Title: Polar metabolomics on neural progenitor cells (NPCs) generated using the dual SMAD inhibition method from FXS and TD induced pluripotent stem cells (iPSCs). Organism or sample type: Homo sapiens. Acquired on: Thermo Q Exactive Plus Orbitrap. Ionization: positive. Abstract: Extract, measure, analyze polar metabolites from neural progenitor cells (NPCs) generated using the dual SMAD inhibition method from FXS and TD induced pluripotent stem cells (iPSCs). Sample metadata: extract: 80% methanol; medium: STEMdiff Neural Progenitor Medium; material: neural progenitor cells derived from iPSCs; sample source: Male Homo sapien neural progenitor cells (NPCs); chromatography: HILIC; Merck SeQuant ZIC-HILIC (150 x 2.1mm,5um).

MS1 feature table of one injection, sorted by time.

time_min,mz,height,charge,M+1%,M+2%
1.32,179.070,5.4e4,-,-,-
1.32,176.082,4.7e4,-,-,-
1.32,211.144,4.5e4,-,-,-
1.32,215.175,4.1e4,-,-,-
1.32,174.112,3.5e4,-,-,-
1.32,440.358,3.2e4,-,-,-
1.35,206.154,7.3e4,-,-,-
1.35,168.102,4.7e4,-,-,-
1.35,141.051,4.4e4,-,-,-
1.35,214.099,3.7e4,-,-,-
1.37,322.910,4.3e4,-,-,-
1.37,93.041,3.9e4,-,-,-
1.37,214.216,3.5e4,-,-,-
1.39,244.933,4.8e4,-,-,-
1.39,193.142,4.2e4,-,-,-
1.39,209.128,4.1e4,-,-,-
1.42,73.085,6.7e4,-,-,-
1.42,105.070,5.0e4,-,-,-
1.42,277.180,4.8e4,-,-,-
1.42,163.087,4.8e4,-,-,-
1.42,188.129,3.7e4,-,-,-
1.44,243.120,6.8e4,-,-,-
1.44,177.106,6.5e4,-,-,-
1.44,206.117,5.3e4,-,-,-
1.44,141.077,5.3e4,-,-,-
1.44,99.067,5.2e4,-,-,-
1.44,168.946,5.1e4,-,-,-
1.44,176.020,4.5e4,-,-,-
1.44,149.107,3.3e4,-,-,-
1.47,197.128,5.3e4,-,-,-
1.47,278.202,4.9e4,-,-,-
1.47,186.112,4.5e4,-,-,-
1.47,262.144,4.2e4,-,-,-
1.47,242.130,3.7e4,-,-,-
1.49,204.138,4.9e4,-,-,-
1.49,523.600,4.8e4,-,-,-
1.49,182.118,3.9e4,-,-,-
1.49,400.887,3.6e4,-,-,-
1.49,195.138,3.5e4,-,-,-
1.52,178.097,5.9e4,-,-,-
1.52,171.157,5.1e4,-,-,-
1.52,203.107,4.8e4,-,-,-
1.52,140.107,4.3e4,-,-,-
1.52,171.143,4.3e4,-,-,-
1.52,96.064,4.0e4,-,-,-
1.52,153.091,3.6e4,-,-,-
1.52,300.202,3.4e4,-,-,-
1.52,184.133,3.3e4,-,-,-
1.54,209.154,4.3e4,-,-,-
1.54,207.138,3.6e4,-,-,-
1.56,238.199,1.4e5,-,-,-
1.59,218.154,5.3e4,-,-,-
1.59,117.074,3.8e4,-,-,-
1.61,169.134,4.4e5,-,-,-
1.61,393.297,5.2e4,-,-,-
1.61,183.186,4.5e4,-,-,-
1.61,215.175,3.6e4,-,-,-
1.64,125.090,4.6e4,-,-,-
1.64,211.144,4.5e4,-,-,-
1.64,105.034,4.3e4,-,-,-
1.64,185.154,4.3e4,-,-,-
1.64,161.071,3.9e4,-,-,-
1.64,140.071,3.7e4,-,-,-
1.64,188.005,3.0e4,-,-,-
1.66,252.159,4.4e4,-,-,-
1.66,230.175,4.2e4,-,-,-
1.66,272.222,3.6e4,-,-,-
1.66,107.086,3.3e4,-,-,-
1.68,171.156,4.5e4,-,-,-
1.68,257.150,4.4e4,-,-,-
1.68,103.131,4.1e4,-,-,-
1.68,168.123,3.5e4,-,-,-
1.68,199.108,3.2e4,-,-,-
1.71,189.138,4.7e4,-,-,-
1.71,234.918,4.6e4,-,-,-
1.71,193.142,4.0e4,-,-,-
1.71,424.363,3.3e4,-,-,-
1.73,182.190,3.7e5,1,14,-
1.73,135.080,5.0e4,-,-,-
1.73,133.097,3.3e4,-,-,-
1.76,201.147,4.5e4,-,-,-
1.76,111.075,3.9e4,-,-,-
1.78,517.429,4.3e4,-,-,-
1.80,797.529,3.1e5,1,46,-
1.80,775.547,2.4e5,1,60,-
1.80,211.180,1.9e5,-,-,-
1.83,337.273,3.0e5,-,-,-
1.83,311.258,2.6e5,-,-,-
1.83,365.305,2.5e5,-,-,-
1.83,818.589,1.4e5,-,-,-
1.83,363.289,1.1e5,-,-,-
1.83,214.099,7.0e4,-,-,-
1.83,404.236,5.3e4,-,-,-
1.85,904.590,4.4e5,1,60,-
1.85,906.605,4.3e5,1,57,-
1.85,814.559,4.1e5,1,55,-
1.85,577.519,4.0e5,1,40,-
1.85,762.528,3.6e5,1,53,-
1.85,816.574,3.0e5,1,48,-
1.85,880.590,2.4e5,1,48,-
1.85,313.273,2.3e5,-,-,-
1.85,812.544,2.2e5,1,51,-
1.85,575.503,2.1e5,-,-,-
1.85,605.550,1.8e5,-,-,-
1.85,625.518,1.7e5,-,-,-
1.85,889.577,1.6e5,1,63,-
1.85,840.574,1.6e5,-,-,-
1.85,887.563,1.5e5,-,-,-
1.85,601.519,1.5e5,-,-,-
1.85,504.323,1.5e5,-,-,-
1.85,786.526,1.4e5,-,-,-
1.85,842.589,1.3e5,-,-,-
1.85,801.552,1.3e5,-,-,-
1.85,902.574,1.2e5,-,-,-
1.85,844.604,9.1e4,-,-,-
1.85,208.100,8.1e4,-,-,-
1.88,680.480,3.2e5,1,54,-
1.88,538.519,3.1e5,-,-,-
1.88,431.388,2.5e5,-,-,-
1.88,473.398,2.3e5,-,-,-
1.88,936.652,1.8e5,2,99,-
1.88,892.627,1.7e5,2,108,-
1.88,914.640,1.7e5,2,91,-
1.88,430.380,1.6e5,-,-,-
1.88,219.174,1.5e5,-,-,-
1.88,87.510,1.5e5,-,-,-
1.88,740.522,1.3e5,-,-,-
1.88,848.600,1.2e5,2,120,-
1.88,708.512,1.1e5,-,-,-
1.90,766.536,5.0e5,1,42,-
1.90,724.527,4.5e5,1,52,-
1.90,726.541,3.4e5,-,-,-
1.90,165.091,2.6e5,-,-,-
1.90,429.372,2.4e5,-,-,-
1.90,371.101,1.9e5,-,-,-
1.90,702.211,1.6e5,-,-,-
1.90,628.194,1.6e5,-,-,-
1.90,777.232,1.5e5,-,-,-
1.90,703.824,1.4e5,3,86,-
1.90,536.165,1.4e5,-,-,-
1.90,554.176,1.4e5,-,-,-
1.90,870.614,1.3e5,2,129,-
1.90,826.590,1.3e5,-,-,-
1.90,980.678,1.2e5,-,-,-
1.90,748.521,1.1e5,-,-,-
1.90,796.583,1.0e5,-,-,-
1.90,804.574,1.0e5,-,-,-
1.92,700.526,2.5e5,1,36,-
1.92,81.506,2.4e5,-,-,-
1.92,959.168,2.0e5,2,67,-
1.92,610.184,1.9e5,1,48,-
1.92,700.571,1.7e5,-,-,-
1.92,755.540,1.7e5,-,-,-
1.92,742.574,1.6e5,-,-,-
1.92,82.728,1.2e5,-,-,-
1.92,689.148,1.1e5,3,123,-
1.92,223.063,1.0e5,-,-,-
1.95,718.537,4.7e5,-,-,-
1.95,728.558,4.4e5,-,-,-
1.95,770.568,3.5e5,1,50,-
1.95,754.573,3.2e5,-,-,-
1.95,449.348,3.0e5,-,-,-
1.95,87.176,2.7e5,-,-,-
1.95,84.284,2.3e5,-,-,-
1.95,466.175,1.7e5,-,-,-
1.95,714.506,1.3e5,-,-,-
1.95,385.346,1.2e5,-,-,-
1.95,87.287,1.1e5,-,-,-
1.95,449.149,1.0e5,-,-,-
1.95,674.473,9.2e4,-,-,-
1.95,84.061,8.9e4,-,-,-
1.97,277.180,4.4e5,-,-,-
1.97,728.521,4.3e5,1,43,-
1.97,340.248,3.9e5,-,-,-
1.97,84.396,3.9e5,-,-,-
1.97,318.191,3.7e5,-,-,-
1.97,81.506,3.7e5,-,-,-
1.97,341.316,3.1e5,-,-,-
1.97,838.630,2.9e5,-,-,-
1.97,81.393,2.2e5,-,-,-
1.97,836.617,1.9e5,1,62,-
1.97,81.170,1.8e5,-,-,-
1.97,309.206,1.8e5,-,-,-
1.97,400.305,1.7e5,-,-,-
1.97,444.332,1.6e5,-,-,-
1.97,786.675,1.5e5,-,-,-
1.97,401.341,1.1e5,-,-,-
1.99,113.060,4.7e5,-,-,-
1.99,776.580,4.0e5,1,43,-
1.99,780.551,2.7e5,1,66,-
1.99,107.086,2.2e5,-,-,-
1.99,703.546,1.9e5,-,-,-
1.99,441.207,1.8e5,-,-,-
1.99,780.589,1.7e5,-,-,-
1.99,736.477,1.6e5,-,-,-
1.99,383.330,1.2e5,-,-,-
2.02,281.138,5.3e5,-,-,-
2.02,246.152,4.3e5,-,-,-
2.02,105.070,4.1e5,-,-,-
2.02,135.080,3.4e5,-,-,-
2.02,283.190,3.1e5,-,-,-
2.02,421.317,3.0e5,-,-,-
2.02,458.311,3.0e5,-,-,-
2.02,458.234,2.7e5,-,-,-
2.02,369.351,2.6e5,-,-,-
2.02,309.169,2.6e5,-,-,-
2.02,430.280,2.0e5,-,-,-
2.02,265.179,1.9e5,-,-,-
2.02,320.131,1.9e5,-,-,-
2.02,796.619,1.7e5,-,-,-
2.02,84.732,1.7e5,-,-,-
2.02,330.227,1.6e5,-,-,-
2.02,253.180,1.5e5,-,-,-
2.02,768.589,1.4e5,-,-,-
2.02,338.142,1.3e5,-,-,-
2.04,87.511,4.6e5,-,-,-
2.04,84.508,4.6e5,-,-,-
2.04,678.506,3.5e5,-,-,-
2.04,87.398,2.7e5,-,-,-
2.04,446.274,2.6e5,-,-,-
2.04,770.605,2.5e5,-,-,-
2.04,411.237,2.1e5,-,-,-
2.04,237.112,1.7e5,-,-,-
2.04,269.174,1.5e5,-,-,-
2.04,78.504,1.5e5,-,-,-
2.07,163.075,4.4e5,-,-,-
2.07,267.122,3.2e5,-,-,-
2.07,195.138,1.9e5,-,-,-
2.07,474.306,1.9e5,-,-,-
2.07,701.559,1.7e5,-,-,-
2.09,255.159,4.4e5,-,-,-
2.09,228.196,4.1e5,-,-,-
2.09,269.138,3.3e5,-,-,-
2.09,194.139,3.0e5,-,-,-
2.09,754.536,2.8e5,-,-,-
2.09,109.101,2.6e5,-,-,-
2.09,118.065,2.4e5,-,-,-
2.09,123.081,2.4e5,-,-,-
2.09,328.232,2.3e5,-,-,-
2.09,239.128,2.2e5,-,-,-
2.11,597.363,4.1e5,-,-,-
2.11,533.340,2.3e5,-,-,-
2.11,747.570,2.3e5,-,-,-
2.11,78.286,1.5e5,-,-,-
2.14,575.351,5.0e5,2,60,-
2.14,268.212,4.9e5,-,-,-
2.14,702.542,4.8e5,-,-,-
2.14,956.562,4.1e5,-,-,-
2.14,77.157,4.1e5,-,-,-
2.14,309.227,3.6e5,-,-,-
2.14,79.603,3.6e5,-,-,-
2.14,78.175,3.5e5,-,-,-
2.14,480.308,3.2e5,-,-,-
2.14,816.639,2.7e5,-,-,-
2.14,840.644,2.3e5,-,-,-
2.14,719.541,2.2e5,-,-,-
2.14,272.131,2.2e5,-,-,-
2.16,72.265,5.7e5,-,-,-
2.16,914.550,5.5e5,-,-,-
2.16,489.315,5.4e5,2,79,-
2.16,785.492,4.1e5,-,-,-
2.16,79.659,4.0e5,-,-,-
2.16,674.749,3.5e5,-,-,-
2.16,273.169,2.6e5,-,-,-
2.16,772.583,2.4e5,-,-,-
2.16,229.191,2.3e5,-,-,-
2.18,84.495,5.3e5,-,-,-
2.18,82.105,5.2e5,-,-,-
2.18,149.060,4.8e5,-,-,-
2.18,720.589,4.4e5,-,-,-
2.18,772.620,4.3e5,1,54,-
2.18,729.934,3.1e5,-,-,-
2.18,370.735,2.6e5,-,-,-
2.18,811.666,2.0e5,-,-,-
2.21,536.661,5.6e5,-,-,-
2.21,608.385,5.3e5,-,-,-
2.21,659.739,4.9e5,3,120,-
2.21,469.628,4.7e5,-,-,-
2.21,84.551,4.4e5,-,-,-
2.21,357.236,3.2e5,-,-,-
2.21,755.577,3.0e5,-,-,-
2.21,86.997,2.9e5,-,-,-
2.21,537.330,2.8e5,-,-,-
2.21,460.293,2.6e5,-,-,-
2.21,936.564,2.5e5,-,-,-
2.21,494.324,2.4e5,-,-,-
2.21,251.185,1.8e5,-,-,-
2.23,707.922,5.7e5,2,102,-
2.23,751.946,5.0e5,2,68,-
2.23,564.359,4.4e5,-,-,-
2.23,915.053,4.2e5,-,-,-
2.23,390.733,4.2e5,-,-,-
2.23,86.941,4.0e5,-,-,-
2.23,511.327,3.7e5,-,-,-
2.23,482.306,3.4e5,-,-,-
2.23,72.377,3.3e5,-,-,-
2.23,368.719,3.3e5,-,-,-
2.23,566.011,3.0e5,3,142,-
2.23,177.127,2.9e5,-,-,-
2.23,82.161,2.9e5,-,-,-
2.23,463.617,2.5e5,-,-,-
2.23,89.387,2.3e5,-,-,-
2.23,84.607,2.3e5,-,-,-
2.23,501.635,2.0e5,-,-,-
2.23,89.443,2.0e5,-,-,-
2.25,492.634,5.2e5,3,85,-
2.25,551.670,5.1e5,3,58,-
2.25,478.293,4.6e5,-,-,-
2.25,215.128,4.3e5,-,-,-
2.25,520.333,4.3e5,-,-,-
2.25,179.107,4.1e5,-,-,-
2.25,74.823,3.5e5,-,-,-
2.25,77.269,3.4e5,-,-,-
2.25,79.715,3.2e5,-,-,-
2.25,180.102,2.9e5,-,-,-
2.25,730.571,2.0e5,-,-,-
2.28,536.995,5.0e5,-,-,-
2.28,476.306,4.1e5,-,-,-
2.28,680.418,3.6e5,-,-,-
2.28,560.327,3.4e5,-,-,-
2.28,812.495,1.9e5,-,-,-
2.30,432.280,5.6e5,-,-,-
2.30,531.815,5.6e5,2,61,-
2.30,576.343,4.6e5,-,-,-
2.30,753.794,4.6e5,3,76,-
2.30,509.803,3.6e5,-,-,-
2.30,695.092,3.1e5,-,-,-
2.30,798.154,3.0e5,-,-,-
2.30,665.742,2.4e5,-,-,-
2.30,313.321,2.3e5,-,-,-
2.30,770.605,2.2e5,-,-,-
2.33,87.400,4.6e5,-,-,-
2.33,709.769,3.9e5,3,76,-
2.33,739.119,3.5e5,-,-,-
2.33,724.778,3.5e5,3,67,-
2.33,487.789,2.6e5,-,-,-
2.33,726.541,1.9e5,-,-,-
2.35,300.289,5.6e5,-,-,-
2.35,768.470,3.5e5,3,135,-
2.35,739.788,3.1e5,-,-,-
2.35,430.264,2.6e5,-,-,-
2.35,695.761,2.2e5,-,-,-
2.37,388.254,5.4e5,-,-,-
2.37,155.154,4.7e5,-,-,-
2.37,305.136,4.6e5,-,-,-
2.37,169.133,3.3e5,-,-,-
2.37,783.145,2.8e5,-,-,-
2.37,99.092,2.6e5,-,-,-
2.37,133.086,2.6e5,-,-,-
2.37,182.190,1.9e5,-,-,-
2.37,163.075,1.8e5,-,-,-
2.40,212.164,4.2e5,-,-,-
2.40,370.225,2.9e5,-,-,-
2.40,219.113,2.6e5,-,-,-
2.40,780.550,1.7e5,-,-,-
2.42,283.175,4.1e5,-,-,-
2.42,186.112,2.7e5,-,-,-
2.44,420.148,5.3e5,-,-,-
2.44,196.097,5.0e5,-,-,-
2.44,83.050,4.8e5,-,-,-
2.44,192.159,4.4e5,-,-,-
2.44,281.138,4.3e5,-,-,-
2.44,256.175,4.2e5,-,-,-
2.44,85.029,3.8e5,-,-,-
2.44,302.196,3.8e5,-,-,-
2.44,176.107,3.7e5,-,-,-
2.44,402.212,3.5e5,-,-,-
2.44,105.070,3.3e5,-,-,-
2.44,176.074,3.0e5,-,-,-
2.44,231.170,2.6e5,-,-,-
2.44,132.081,2.5e5,-,-,-
2.44,370.202,1.6e5,-,-,-
2.44,188.092,1.6e5,-,-,-
2.44,133.101,1.4e5,-,-,-
2.44,167.107,1.1e5,-,-,-
2.47,418.389,5.0e5,1,29,-
2.47,204.123,1.7e5,-,-,-
2.47,240.142,1.5e5,-,-,-
2.47,330.191,1.4e5,-,-,-
2.47,326.378,1.3e5,-,-,-
2.47,158.118,1.3e5,-,-,-
2.49,232.227,1.8e5,-,-,-
2.49,798.539,8.4e4,-,-,-
2.51,835.664,1.0e5,-,-,-
2.51,155.118,1.0e5,-,-,-
2.56,212.149,8.3e4,-,-,-
2.56,212.164,8.0e4,-,-,-
2.59,302.305,1.2e5,-,-,-
2.59,544.457,1.0e5,-,-,-
2.61,418.352,5.2e5,1,26,-
2.61,190.053,2.4e5,-,-,-
2.61,168.069,9.6e4,-,-,-
2.61,816.698,7.7e4,-,-,-
2.61,388.393,7.4e4,-,-,-
2.61,777.563,6.7e4,-,-,-
2.61,105.074,6.2e4,-,-,-
2.61,157.097,5.6e4,-,-,-
2.66,222.052,3.7e5,-,-,-
2.66,157.079,1.2e5,-,-,-
2.66,226.084,9.7e4,-,-,-
